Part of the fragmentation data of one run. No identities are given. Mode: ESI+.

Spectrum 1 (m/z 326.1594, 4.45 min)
326.1605 ... 100.00
280.1539 ... 47.07
95.0856 ... 30.15
175.1119 ... 26.51
248.1279 ... 24.80
203.1067 ... 22.72
202.1226 ... 18.57
161.0961 ... 17.20
266.1391 ... 17.19
193.1225 ... 16.15
294.1337 ... 15.75
133.1011 ... 12.14
230.1169 ... 10.87
308.1500 ... 10.67
220.1335 ... 10.51
119.0855 ... 10.21
308.1128 ... 9.64
80.0497 ... 8.48
88.0395 ... 8.31
152.0706 ... 8.18
165.0910 ... 7.12
276.1231 ... 7.10
191.1065 ... 7.00
157.1013 ... 6.68
262.1445 ... 6.57
126.0552 ... 6.18
147.1167 ... 6.06
147.0806 ... 6.00
155.1069 ... 5.99
145.1009 ... 5.51
198.0758 ... 5.36
192.1004 ... 5.33
294.0970 ... 5.29
234.1497 ... 5.02
173.0957 ... 4.88
189.0915 ... 4.79

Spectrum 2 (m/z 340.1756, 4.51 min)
340.1758 ... 100.00
88.0394 ... 84.13
280.1540 ... 40.41
202.1226 ... 29.49
95.0855 ... 24.44
203.1067 ... 24.05
175.1118 ... 21.04
262.1436 ... 17.25
230.1176 ... 12.89
308.1490 ... 12.29
248.1280 ... 10.00
80.0496 ... 7.71
220.1331 ... 7.45
322.1651 ... 6.90
166.0864 ... 6.60
193.1223 ... 6.49
290.1375 ... 6.32
294.1692 ... 6.12
155.1066 ... 5.58
234.1489 ... 5.38
119.0856 ... 5.15
174.1276 ... 5.04
206.1175 ... 5.04
235.1329 ... 4.50
133.1012 ... 4.27
147.0804 ... 4.12
226.1078 ... 4.01
161.0962 ... 3.99
108.0808 ... 3.92
152.0706 ... 3.91
102.0549 ... 3.77
106.0651 ... 3.55
173.0962 ... 3.55
184.1121 ... 3.52
157.1014 ... 3.48
140.0709 ... 3.28

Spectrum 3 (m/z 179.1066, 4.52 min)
179.1066 ... 100.00
133.1012 ... 61.13
161.0962 ... 32.25
107.0855 ... 23.51
105.0700 ... 20.36
119.0856 ... 13.81
91.0543 ... 10.46
93.0700 ... 10.04
138.0914 ... 7.67
136.0465 ... 6.76
95.0493 ... 5.30
137.0961 ... 5.19
133.0650 ... 5.17
151.1121 ... 5.02
121.0648 ... 4.79
135.1169 ... 4.50
151.0753 ... 4.37
135.0805 ... 4.25
116.0019 ... 4.18
97.9915 ... 4.15
161.0602 ... 3.92
137.0595 ... 3.89
119.0492 ... 3.73
109.0650 ... 3.62
109.1013 ... 3.43
110.0965 ... 3.16
95.0855 ... 2.91
79.0544 ... 2.54
114.0516 ... 2.50
123.0807 ... 1.55
127.0407 ... 1.44
123.1169 ... 1.44
123.0443 ... 1.26
147.0802 ... 1.08
81.0701 ... 1.01
121.1007 ... 1.00

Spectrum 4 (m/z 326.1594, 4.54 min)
326.1601 ... 100.00
248.1278 ... 41.53
280.1537 ... 35.30
175.1116 ... 29.96
203.1064 ... 29.05
266.1386 ... 23.56
95.0856 ... 20.96
202.1224 ... 20.21
294.1335 ... 20.18
193.1224 ... 16.83
230.1174 ... 14.16
161.0960 ... 13.83
276.1227 ... 12.35
308.1496 ... 11.70
119.0855 ... 10.09
152.0706 ... 10.03
220.1328 ... 9.91
294.0971 ... 9.30
308.1132 ... 9.08
133.1011 ... 8.53
80.0497 ... 8.17
198.0762 ... 7.84
147.0805 ... 7.82
234.1125 ... 7.75
157.1014 ... 7.62
191.1066 ... 7.47
309.1297 ... 6.87
147.1170 ... 6.38
88.0393 ... 6.24
165.0909 ... 5.85
234.1492 ... 5.69
145.1011 ... 5.48
221.1162 ... 5.47
123.0802 ... 5.41
285.1196 ... 5.27
192.1013 ... 5.19

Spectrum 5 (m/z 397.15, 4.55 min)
397.1486 ... 100.00
379.1414 ... 79.44
315.1225 ... 63.53
319.1188 ... 62.60
287.1278 ... 62.40
333.1347 ... 62.01
365.1333 ... 61.23
361.1298 ... 60.55
273.1117 ... 51.27
227.1078 ... 50.34
301.1073 ... 45.12
337.1306 ... 42.58
157.1010 ... 41.92
241.1227 ... 41.70
351.1476 ... 40.50
189.0908 ... 40.48
255.1010 ... 40.11
215.1069 ... 39.87
347.1164 ... 39.18
171.1173 ... 37.82
231.1014 ... 36.60
185.0961 ... 36.23
201.0907 ... 36.04
305.1393 ... 35.08
269.1165 ... 34.99
259.1340 ... 34.33
213.0910 ... 34.13
259.0978 ... 34.13
229.1233 ... 33.54
107.0857 ... 33.01
203.1072 ... 32.79
245.1179 ... 32.79
211.1115 ... 32.76
343.1180 ... 30.74
287.0933 ... 30.49
187.1119 ... 29.91

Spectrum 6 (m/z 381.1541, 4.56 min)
363.1487 ... 100.00
349.1384 ... 87.57
317.1415 ... 76.14
345.1341 ... 68.03
257.1177 ... 65.42
299.1275 ... 60.86
303.1247 ... 54.44
215.1071 ... 54.03
229.1223 ... 51.24
317.1033 ... 50.65
271.1332 ... 47.04
275.1278 ... 43.84
201.0905 ... 41.83
285.1122 ... 41.18
363.1069 ... 40.56
211.1123 ... 38.07
335.1499 ... 37.69
199.1116 ... 36.35
289.1102 ... 36.03
171.1167 ... 35.49
187.1119 ... 35.46
189.0911 ... 34.49
229.0862 ... 32.95
261.1127 ... 32.86
185.0961 ... 32.33
157.1012 ... 32.15
321.1389 ... 31.97
271.0973 ... 31.79
159.0807 ... 30.85
183.1166 ... 30.61
335.1143 ... 30.58
201.1274 ... 30.46
243.1379 ... 30.46
227.1068 ... 30.40
331.1232 ... 29.90
173.0959 ... 29.69

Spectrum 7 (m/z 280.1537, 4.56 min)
280.1542 ... 100.00
80.0496 ... 47.83
202.1228 ... 25.34
166.0862 ... 20.91
95.0856 ... 19.67
262.1072 ... 17.04
220.1329 ... 16.43
140.0706 ... 16.38
262.1438 ... 16.08
174.1277 ... 14.33
145.1010 ... 13.98
248.1279 ... 12.49
177.0910 ... 12.13
205.1223 ... 11.47
220.0975 ... 10.46
206.1172 ... 9.99
119.0856 ... 9.90
234.1490 ... 9.58
146.0961 ... 8.81
94.0652 ... 8.40
230.1165 ... 6.10
248.0923 ... 5.71
234.1123 ... 5.58
106.0651 ... 5.49
157.1011 ... 5.31
173.0958 ... 5.26
188.1072 ... 5.10
192.1023 ... 5.08
174.0918 ... 5.00
105.0699 ... 4.34
149.0963 ... 4.00
203.1066 ... 3.76
93.0700 ... 3.75
181.1096 ... 3.73
132.0811 ... 3.67
131.0855 ... 3.57

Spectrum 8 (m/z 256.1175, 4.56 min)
182.0812 ... 100.00
256.1161 ... 30.52
224.0919 ... 23.78
108.0444 ... 17.93
150.0549 ... 17.00
196.0968 ... 16.81
164.0707 ... 12.50
122.0600 ... 7.86
192.0656 ... 6.92
154.0861 ... 6.52
136.0756 ... 4.39
206.0810 ... 2.95
238.1055 ... 2.42
121.0654 ... 1.62
124.0765 ... 1.59
140.0709 ... 1.58
179.0702 ... 1.35
178.0865 ... 1.33
238.1424 ... 1.30
180.1021 ... 1.20
224.1639 ... 1.20
93.0709 ... 1.14
170.0811 ... 1.07

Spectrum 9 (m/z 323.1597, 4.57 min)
120.0808 ... 100.00
180.1019 ... 57.03
84.0445 ... 18.54
323.1590 ... 8.16
121.0648 ... 7.18
306.1331 ... 6.85
144.0655 ... 6.77
163.0754 ... 6.11
246.1125 ... 5.35
186.0912 ... 4.24
131.0492 ... 4.22
291.1335 ... 3.25
305.1431 ... 2.20
116.0705 ... 2.19
259.1331 ... 2.09
103.0540 ... 1.88
203.1059 ... 1.75
263.1399 ... 1.34
173.0960 ... 1.34
277.1087 ... 1.29
277.1443 ... 1.22
217.0842 ... 1.21
175.1118 ... 1.15
259.0944 ... 1.14
161.0968 ... 1.11
217.1225 ... 1.09
145.1012 ... 1.07
119.0857 ... 1.06
157.1012 ... 1.06
133.1011 ... 1.05
287.1292 ... 1.03
231.1022 ... 1.03
189.0912 ... 1.02

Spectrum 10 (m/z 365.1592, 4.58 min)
335.1234 ... 100.00
349.1292 ... 95.46
303.1236 ... 78.66
321.1350 ... 71.68
257.1169 ... 58.35
243.1010 ... 57.81
275.1287 ... 55.86
215.1061 ... 53.08
261.1103 ... 51.22
289.1102 ... 50.59
201.0912 ... 50.10
335.1612 ... 49.58
331.1182 ... 49.37
317.1103 ... 48.93
173.0961 ... 45.31
331.1497 ... 44.73
285.1128 ... 43.92
187.1120 ... 42.60
159.0802 ... 42.48
307.1239 ... 42.16
229.0846 ... 41.33
271.0972 ... 40.11
349.1750 ... 38.45
157.1006 ... 35.82
285.1483 ... 35.21
303.1585 ... 34.81
171.1168 ... 34.62
229.1225 ... 33.72
135.0805 ... 33.23
225.0912 ... 32.64
109.0648 ... 32.62
201.1275 ... 32.08
145.1015 ... 31.76
187.0753 ... 31.35
211.1122 ... 31.08
143.0854 ... 30.74

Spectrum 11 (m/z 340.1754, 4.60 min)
340.1756 ... 100.00
280.1539 ... 89.01
202.1225 ... 43.85
262.1435 ... 36.57
88.0393 ... 24.18
80.0496 ... 21.74
140.0705 ... 13.20
220.1332 ... 12.95
95.0855 ... 12.73
166.0863 ... 12.61
206.1175 ... 11.43
230.1174 ... 9.97
174.1277 ... 9.77
322.1647 ... 9.53
234.1488 ... 8.80
248.1278 ... 7.53
294.1691 ... 7.16
161.0961 ... 6.85
203.1067 ... 6.63
102.0550 ... 6.41
175.1118 ... 6.14
205.1225 ... 6.05
228.1229 ... 5.77
108.0807 ... 5.26
184.0605 ... 5.04
145.1011 ... 4.97
157.1012 ... 4.95
146.0963 ... 4.82
181.1096 ... 4.62
119.0855 ... 4.04
207.1388 ... 3.92
177.0911 ... 3.89
185.0960 ... 3.63
173.0961 ... 3.53
106.0650 ... 3.35
133.1012 ... 3.13

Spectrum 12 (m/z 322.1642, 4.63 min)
322.1646 ... 100.00
262.1436 ... 32.06
161.0963 ... 30.25
230.1180 ... 20.96
304.1541 ... 18.92
102.0550 ... 18.81
189.0907 ... 13.67
304.1185 ... 13.28
202.1224 ... 12.96
290.1399 ... 12.18
133.0648 ... 10.62
157.1015 ... 9.95
290.1038 ... 6.81
262.1077 ... 6.48
140.0705 ... 6.46
156.1019 ... 6.40
221.1168 ... 6.26
173.0965 ... 5.87
276.1252 ... 5.77
105.0698 ... 5.62
244.0963 ... 5.33
119.0857 ... 5.24
304.1907 ... 4.96
95.0853 ... 4.82
188.1285 ... 4.73
258.1110 ... 4.70
276.1587 ... 4.45
216.1015 ... 3.56
93.0699 ... 3.20
185.0963 ... 3.04
234.1122 ... 3.02
248.1644 ... 2.97
166.0864 ... 2.93
109.0644 ... 2.73
244.1330 ... 2.72
203.1058 ... 2.62

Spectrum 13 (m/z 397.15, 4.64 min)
397.1481 ... 100.00
333.1337 ... 68.58
379.1402 ... 59.83
361.1264 ... 54.68
315.1225 ... 49.21
301.1071 ... 48.29
287.1277 ... 40.86
227.1074 ... 40.48
319.1195 ... 39.43
273.1124 ... 36.99
365.1320 ... 36.97
201.0908 ... 34.75
347.1154 ... 33.96
173.0963 ... 33.22
351.1426 ... 32.94
217.0864 ... 31.90
245.1155 ... 30.47
215.1062 ... 29.74
259.0974 ... 28.56
213.0914 ... 27.65
337.1327 ... 26.63
171.1166 ... 26.37
255.1012 ... 26.32
229.1219 ... 25.89
217.1228 ... 25.88
145.1011 ... 25.27
189.0909 ... 25.11
361.1657 ... 24.77
211.1118 ... 24.64
187.1117 ... 24.58
231.1020 ... 24.03
343.1563 ... 23.96
241.1227 ... 23.88
157.1011 ... 23.85
199.1122 ... 23.49
343.1172 ... 23.38

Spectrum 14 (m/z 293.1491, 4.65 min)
293.1485 ... 100.00
178.0864 ... 64.45
196.0970 ... 57.47
248.1281 ... 49.98
202.1227 ... 41.16
164.0706 ... 25.81
222.2225 ... 23.03
112.0758 ... 21.28
276.1229 ... 20.61
98.0601 ... 19.24
275.1339 ... 16.98
159.1166 ... 15.87
232.1326 ... 15.67
181.0972 ... 15.52
187.1125 ... 15.21
261.1247 ... 15.10
230.1176 ... 12.10
204.1381 ... 11.85
154.1591 ... 11.44
84.0809 ... 10.99
159.0809 ... 10.62
215.1060 ... 10.54
124.0759 ... 10.43
173.0963 ... 9.66
145.1010 ... 8.61
229.1224 ... 8.58
174.0913 ... 8.20
275.0977 ... 8.16
257.1178 ... 8.15
119.0855 ... 7.90
93.0699 ... 7.82
201.0905 ... 7.79
131.0856 ... 7.71
247.1346 ... 7.44
107.0857 ... 7.36
133.1013 ... 7.31

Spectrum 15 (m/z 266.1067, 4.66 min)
182.0495 ... 100.00
266.1066 ... 62.65
248.0963 ... 15.48
231.0699 ... 7.44
134.0460 ... 2.82
194.0495 ... 2.72
165.0229 ... 2.08
205.0543 ... 1.68

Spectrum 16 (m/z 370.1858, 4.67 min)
166.0863 ... 100.00
370.1837 ... 96.68
106.0651 ... 54.39
226.1078 ... 43.60
338.1589 ... 27.17
292.1524 ... 22.22
278.1388 ... 19.70
129.0545 ... 19.18
218.1176 ... 18.84
352.1782 ... 18.32
260.1281 ... 14.50
201.0909 ... 13.12
134.0601 ... 11.38
173.0958 ... 11.15
200.1067 ... 10.75
338.1215 ... 10.58
88.0393 ... 10.48
246.1111 ... 10.09
126.0550 ... 9.89
352.1400 ... 9.03
335.1462 ... 8.79
205.1224 ... 8.61
335.1154 ... 8.48
139.0754 ... 8.43
292.1176 ... 8.40
306.1336 ... 8.39
232.1326 ... 8.29
353.1620 ... 7.91
289.1418 ... 7.69
317.1360 ... 7.34
191.1069 ... 7.01
320.1474 ... 6.92
353.1215 ... 6.81
307.1155 ... 6.70
145.1008 ... 6.32
189.0902 ... 5.93

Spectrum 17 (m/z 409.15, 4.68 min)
409.1509 ... 100.00
391.1391 ... 48.22
345.1346 ... 45.65
377.1290 ... 44.75
285.1122 ... 37.79
331.1223 ... 37.45
257.1177 ... 34.42
373.1248 ... 30.76
363.1470 ... 29.81
239.1081 ... 26.98
349.1302 ... 25.68
241.1210 ... 25.49
377.1758 ... 25.00
327.1231 ... 24.52
313.1082 ... 23.45
215.1062 ... 23.18
317.1427 ... 23.17
185.0960 ... 22.47
299.1285 ... 21.78
391.1829 ... 21.59
243.1017 ... 21.47
201.0911 ... 21.29
253.1222 ... 21.19
271.0979 ... 21.00
267.1019 ... 19.20
373.1665 ... 18.85
199.1116 ... 18.51
303.1237 ... 18.21
143.0854 ... 17.66
197.0963 ... 17.18
301.1445 ... 16.86
271.1333 ... 16.72
217.0865 ... 16.67
213.0918 ... 16.65
229.1232 ... 16.64
227.1076 ... 16.59

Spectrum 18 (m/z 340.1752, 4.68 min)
340.1758 ... 100.00
280.1539 ... 72.75
88.0394 ... 43.58
202.1226 ... 31.49
95.0855 ... 21.79
248.1280 ... 16.41
262.1435 ... 16.38
230.1176 ... 13.33
80.0496 ... 12.15
203.1066 ... 11.84
152.0706 ... 10.58
220.1334 ... 10.36
175.1118 ... 10.24
161.0961 ... 9.17
234.1487 ... 8.51
322.1646 ... 8.47
102.0549 ... 8.41
308.1484 ... 8.36
290.1382 ... 7.11
174.1277 ... 6.82
191.1066 ... 6.54
157.1013 ... 6.43
126.0549 ... 5.94
212.0915 ... 5.82
119.0855 ... 5.69
166.0864 ... 5.47
206.1174 ... 5.22
173.0961 ... 4.92
185.0963 ... 4.52
140.0706 ... 4.29
145.1011 ... 4.12
193.1224 ... 4.03
106.0651 ... 3.98
155.1066 ... 3.92
146.0964 ... 3.90
133.1012 ... 3.88

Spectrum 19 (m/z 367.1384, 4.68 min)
367.1402 ... 100.00
349.1288 ... 59.90
303.1238 ... 54.93
215.1065 ... 42.46
331.1179 ... 42.25
321.1349 ... 42.22
335.1237 ... 38.65
285.1122 ... 36.27
349.1711 ... 35.06
257.1167 ... 33.69
229.1217 ... 33.43
335.1574 ... 31.49
243.1016 ... 30.70
307.1226 ... 29.45
187.1117 ... 27.61
303.1588 ... 27.60
285.1483 ... 27.45
289.1084 ... 26.94
275.1269 ... 26.39
331.1565 ... 25.65
173.0963 ... 25.46
261.1145 ... 24.71
157.1013 ... 24.56
201.0918 ... 24.46
171.1168 ... 23.55
199.1111 ... 23.52
187.0754 ... 23.13
145.1015 ... 22.39
159.1171 ... 22.26
203.1068 ... 21.75
243.1383 ... 21.14
159.0805 ... 21.11
229.0848 ... 20.75
317.1043 ... 20.40
185.0964 ... 19.38
313.1428 ... 19.18

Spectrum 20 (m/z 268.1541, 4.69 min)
268.1544 ... 100.00
222.1490 ... 56.59
236.0923 ... 14.56
121.1011 ... 11.06
135.1168 ... 10.62
159.1168 ... 9.77
193.1224 ... 9.35
177.1275 ... 9.33
93.0700 ... 9.11
195.1379 ... 8.91
88.0393 ... 8.67
147.1168 ... 8.64
204.1382 ... 8.61
163.1118 ... 8.20
152.0707 ... 8.14
121.0649 ... 8.12
80.0495 ... 7.64
250.1436 ... 7.61
208.0960 ... 7.21
133.1012 ... 7.20
250.1063 ... 7.09
126.0550 ... 6.88
145.1010 ... 6.77
105.0699 ... 6.05
222.1130 ... 5.32
176.1437 ... 5.14
198.0758 ... 4.80
81.0701 ... 4.66
187.1116 ... 4.60
173.0961 ... 4.16
250.2168 ... 3.79
123.1166 ... 3.74
119.0855 ... 3.63
107.0854 ... 3.59
97.1013 ... 3.53
124.0756 ... 3.44

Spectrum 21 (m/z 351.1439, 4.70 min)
351.1491 ... 100.00
333.1365 ... 44.52
287.1315 ... 44.45
319.1279 ... 42.96
305.1395 ... 28.57
319.1660 ... 27.66
291.1301 ... 27.60
199.1116 ... 26.70
315.1223 ... 24.46
315.1603 ... 23.30
273.1136 ... 22.62
185.0959 ... 22.01
245.1184 ... 21.95
173.0962 ... 21.89
217.1223 ... 21.71
241.1216 ... 21.24
157.1014 ... 19.92
227.1063 ... 19.87
259.1339 ... 19.61
269.1159 ... 19.39
213.1275 ... 17.89
183.1176 ... 17.46
231.1027 ... 17.26
201.0913 ... 17.03
171.1167 ... 16.09
187.1118 ... 15.91
203.1066 ... 15.74
145.1013 ... 15.60
215.1068 ... 15.22
119.0856 ... 15.19
171.0805 ... 14.88
161.0963 ... 14.54
259.1053 ... 14.40
201.1277 ... 14.37
189.0907 ... 14.36
277.1131 ... 14.18

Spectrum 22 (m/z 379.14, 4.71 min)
379.1415 ... 100.00
361.1283 ... 37.57
315.1234 ... 32.94
347.1607 ... 30.60
361.1769 ... 20.48
333.1343 ... 19.72
343.1549 ... 19.52
269.1177 ... 19.25
227.1060 ... 18.53
287.1283 ... 18.16
319.1240 ... 17.62
347.1219 ... 17.35
315.1599 ... 16.49
241.1214 ... 16.02
171.1170 ... 15.76
297.1492 ... 15.19
255.1368 ... 15.11
273.1134 ... 15.10
301.1063 ... 14.44
297.1129 ... 13.69
199.1122 ... 13.28
211.1122 ... 12.82
201.0915 ... 12.70
187.1119 ... 12.31
173.0963 ... 11.72
195.1192 ... 11.64
255.1021 ... 11.57
159.1172 ... 11.55
119.0855 ... 11.53
185.0962 ... 11.48
213.0910 ... 11.42
194.1178 ... 11.13
183.1173 ... 10.93
213.1274 ... 10.89
269.1533 ... 10.88
343.1180 ... 10.80

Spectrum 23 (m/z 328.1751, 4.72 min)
250.1437 ... 100.00
328.1751 ... 63.09
268.1541 ... 36.06
218.1177 ... 30.44
190.1226 ... 30.03
222.1127 ... 26.66
173.0962 ... 24.95
201.0910 ... 22.40
310.1641 ... 22.38
109.1012 ... 22.31
278.1383 ... 13.94
145.1012 ... 12.03
88.0393 ... 11.68
159.0806 ... 10.35
233.1173 ... 8.81
176.1070 ... 8.42
142.0499 ... 7.45
222.1473 ... 7.37
200.1070 ... 7.18
135.0804 ... 6.85
162.0910 ... 6.81
254.1387 ... 6.81
94.0651 ... 6.68
175.1119 ... 6.51
232.1335 ... 6.38
147.1169 ... 5.94
163.1118 ... 5.47
107.0855 ... 5.29
161.0963 ... 5.23
220.0970 ... 5.08
205.1225 ... 4.85
194.1176 ... 4.57
260.1276 ... 4.41
214.1075 ... 4.03
81.0700 ... 3.92
131.0856 ... 3.86

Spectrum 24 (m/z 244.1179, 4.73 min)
212.0918 ... 100.00
184.0969 ... 54.49
124.0757 ... 12.01
156.1021 ... 7.82
152.0707 ... 5.22
244.1158 ... 1.87
81.0701 ... 1.60
141.0910 ... 1.30

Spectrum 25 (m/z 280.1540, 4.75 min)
280.1544 ... 100.00
95.0856 ... 63.48
80.0497 ... 47.85
202.1228 ... 37.70
191.1068 ... 32.40
119.0857 ... 23.54
248.1283 ... 22.02
126.0549 ... 19.73
220.1334 ... 16.65
145.1014 ... 16.59
146.0965 ... 15.66
152.0706 ... 15.03
94.0653 ... 14.14
262.1070 ... 14.07
174.1275 ... 13.24
262.1444 ... 13.20
173.0959 ... 13.11
234.1485 ... 11.65
163.0752 ... 9.89
230.1176 ... 9.57
205.1225 ... 9.39
174.0910 ... 9.33
234.1123 ... 9.15
192.1014 ... 9.03
220.0983 ... 8.89
114.0551 ... 8.73
131.0856 ... 8.60
188.1064 ... 7.59
248.0918 ... 6.84
160.1117 ... 6.57
123.0805 ... 6.29
160.0756 ... 6.25
203.1071 ... 6.22
147.1169 ... 5.92
157.1017 ... 5.73
155.1068 ... 5.65

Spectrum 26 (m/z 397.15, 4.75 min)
397.1477 ... 100.00
365.1340 ... 98.83
379.1404 ... 81.88
333.1338 ... 72.12
319.1193 ... 62.55
273.1127 ... 61.13
315.1223 ... 60.25
287.1276 ... 51.22
203.1069 ... 50.34
361.1264 ... 48.17
231.1015 ... 46.90
255.1006 ... 46.80
227.1070 ... 44.51
351.1423 ... 42.68
347.1150 ... 42.55
229.1220 ... 41.48
185.0969 ... 39.94
301.1070 ... 39.75
337.1322 ... 39.45
201.0908 ... 38.18
291.1237 ... 38.06
189.0907 ... 35.79
245.1166 ... 35.74
187.1120 ... 34.94
213.0916 ... 34.55
259.1340 ... 34.20
305.1394 ... 34.13
215.1076 ... 33.91
157.1016 ... 33.50
241.0856 ... 32.98
269.1176 ... 32.71
217.1237 ... 31.76
175.0747 ... 31.64
173.0961 ... 31.40
259.0967 ... 31.23
257.1177 ... 29.59

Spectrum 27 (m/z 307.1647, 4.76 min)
307.1649 ... 100.00
220.1209 ... 37.99
275.1392 ... 14.58
234.1368 ... 8.97
289.1513 ... 7.15
275.1028 ... 6.98
262.1445 ... 5.70
145.1014 ... 4.16
201.0903 ... 3.84
289.1129 ... 3.71
243.1381 ... 3.65
261.1150 ... 3.62
178.0861 ... 3.52
173.0955 ... 3.46
215.1061 ... 3.43
205.1009 ... 3.28
247.1069 ... 3.13
187.1108 ... 3.07
159.0807 ... 2.68
261.1510 ... 2.65
157.1017 ... 2.64
122.0602 ... 2.49
159.1171 ... 2.40
131.0856 ... 2.33
219.1133 ... 2.30
201.1279 ... 2.27
229.0965 ... 2.23
121.0650 ... 2.22
243.1017 ... 2.22
234.1131 ... 2.16
271.1333 ... 2.11
113.0056 ... 2.05
105.0700 ... 2.05
217.1232 ... 2.01
135.0805 ... 1.94
120.0811 ... 1.90

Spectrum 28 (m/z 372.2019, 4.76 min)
354.1916 ... 100.00
294.1696 ... 53.22
262.1437 ... 46.31
202.1227 ... 39.43
372.2036 ... 23.33
228.1232 ... 22.61
88.0394 ... 16.17
322.1649 ... 13.37
234.1490 ... 13.18
230.1177 ... 12.71
206.1177 ... 11.35
290.1383 ... 9.31
174.1279 ... 7.23
203.1067 ... 6.26
175.1119 ... 6.04
181.1097 ... 5.71
166.0863 ... 5.44
80.0497 ... 5.34
108.0808 ... 4.91
248.1281 ... 4.06
185.0961 ... 3.88
95.0855 ... 3.32
157.1014 ... 3.03
180.1020 ... 2.98
146.0963 ... 2.96
168.0655 ... 2.96
235.1334 ... 2.93
140.0708 ... 2.93
217.1222 ... 2.84
122.0965 ... 2.84
102.0551 ... 2.55
119.0855 ... 2.54
245.1175 ... 2.51
159.1166 ... 2.46
244.1330 ... 2.46
95.0492 ... 2.44

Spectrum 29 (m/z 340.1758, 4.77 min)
280.1540 ... 100.00
340.1758 ... 95.65
202.1226 ... 70.46
262.1436 ... 52.05
206.1176 ... 20.90
220.1334 ... 19.30
181.1097 ... 17.25
230.1176 ... 15.20
166.0863 ... 13.67
80.0496 ... 13.20
174.1278 ... 12.49
322.1647 ... 11.31
108.0807 ... 11.25
88.0394 ... 11.18
122.0964 ... 9.35
184.0605 ... 8.94
228.1231 ... 8.52
234.1488 ... 8.34
248.1280 ... 7.54
140.0706 ... 7.53
146.0964 ... 6.80
226.0716 ... 6.64
290.1381 ... 6.47
95.0855 ... 5.72
106.0651 ... 5.46
294.1693 ... 5.22
102.0550 ... 4.63
157.1013 ... 4.57
226.1071 ... 4.54
175.1118 ... 4.25
203.1066 ... 4.15
180.1019 ... 4.08
201.0910 ... 4.07
185.0961 ... 4.06
184.1121 ... 3.92
95.0491 ... 3.83

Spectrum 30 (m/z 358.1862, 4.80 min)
192.0869 ... 100.00
160.0607 ... 66.65
93.0700 ... 66.36
100.0394 ... 50.34
121.1013 ... 36.60
174.0765 ... 16.98
132.0656 ... 16.16
142.0501 ... 13.10
323.1121 ... 10.77
75.0444 ... 10.43
173.1327 ... 8.45
114.0551 ... 7.81
323.1493 ... 7.25
111.0807 ... 6.78
91.0543 ... 6.56
277.1095 ... 5.89
305.1383 ... 5.72
295.1181 ... 5.66
81.0700 ... 5.51
341.1246 ... 5.47
281.1017 ... 4.89
305.1017 ... 4.86
82.0290 ... 4.69
277.1439 ... 4.68
115.0754 ... 4.62
171.1173 ... 4.51
263.0913 ... 4.26
173.0963 ... 4.17
149.0963 ... 4.02
231.1021 ... 3.99
278.1900 ... 3.92
340.1749 ... 3.92
326.1237 ... 3.87
175.1120 ... 3.86
203.1069 ... 3.78
308.1132 ... 3.64

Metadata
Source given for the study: environmental samples
MS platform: Q Exactive
Study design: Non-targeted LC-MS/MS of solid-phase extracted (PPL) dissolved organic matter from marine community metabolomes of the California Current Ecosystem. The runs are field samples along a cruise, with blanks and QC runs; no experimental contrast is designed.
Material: seawater dissolved organic matter
Extract: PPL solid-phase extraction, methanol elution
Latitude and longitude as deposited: 34.85 N, 121.56 W
Method: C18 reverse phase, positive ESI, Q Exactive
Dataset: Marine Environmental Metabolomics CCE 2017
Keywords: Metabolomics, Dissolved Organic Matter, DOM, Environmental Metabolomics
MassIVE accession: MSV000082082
